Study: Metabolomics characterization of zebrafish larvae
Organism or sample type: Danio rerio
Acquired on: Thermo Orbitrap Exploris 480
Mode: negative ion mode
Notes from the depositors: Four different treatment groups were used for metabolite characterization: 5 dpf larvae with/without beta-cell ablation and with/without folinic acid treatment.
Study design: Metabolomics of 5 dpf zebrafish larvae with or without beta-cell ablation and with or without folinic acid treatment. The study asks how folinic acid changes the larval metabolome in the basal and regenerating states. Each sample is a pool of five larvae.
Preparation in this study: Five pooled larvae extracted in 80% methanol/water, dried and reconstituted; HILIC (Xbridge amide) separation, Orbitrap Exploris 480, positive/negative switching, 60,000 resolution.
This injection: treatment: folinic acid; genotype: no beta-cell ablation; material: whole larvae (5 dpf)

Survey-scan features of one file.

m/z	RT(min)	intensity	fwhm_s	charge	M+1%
143.071	2.83	8.5e4	10	-	-
132.929	2.83	8.0e4	16	-	-
477.591	2.83	7.8e4	4	-	-
577.151	2.83	7.2e4	3	-	-
146.908	2.83	7.1e4	18	-	-
447.312	2.83	7.0e4	3	-	-
291.145	2.83	6.7e4	7	-	-
207.103	2.83	5.6e4	3	-	-
406.154	2.83	5.6e4	3	-	-
255.078	2.84	6.1e5	4	1	16
217.108	2.84	3.3e5	5	-	-
343.149	2.84	2.4e5	4	2	43
319.140	2.84	2.3e5	6	-	-
102.010	2.84	2.2e5	97	-	-
130.931	2.84	1.7e5	18	-	-
125.900	2.84	1.5e5	12	-	-
233.030	2.84	1.4e5	8	-	-
286.204	2.84	1.4e5	4	-	-
248.060	2.84	1.3e5	7	-	-
280.119	2.84	1.3e5	4	-	-
116.934	2.84	1.1e5	20	-	-
128.018	2.84	8.5e4	3	-	-
237.088	2.84	8.5e4	6	-	-
312.629	2.84	8.4e4	3	-	-
273.134	2.84	7.5e4	12	-	-
216.830	2.84	6.3e4	6	-	-
359.114	2.84	6.2e4	3	-	-
269.007	2.84	5.7e4	5	-	-
193.035	2.85	4.1e5	5	-	-
297.088	2.85	3.2e5	4	-	-
322.123	2.85	2.6e5	3	-	-
271.039	2.85	2.0e5	3	-	-
204.104	2.85	1.8e5	6	-	-
245.103	2.85	1.5e5	5	-	-
444.123	2.85	1.5e5	3	-	-
200.104	2.85	1.3e5	3	-	-
296.096	2.85	1.2e5	4	-	-
447.260	2.85	1.1e5	4	-	-
228.084	2.85	1.1e5	3	-	-
578.135	2.85	1.1e5	3	-	-
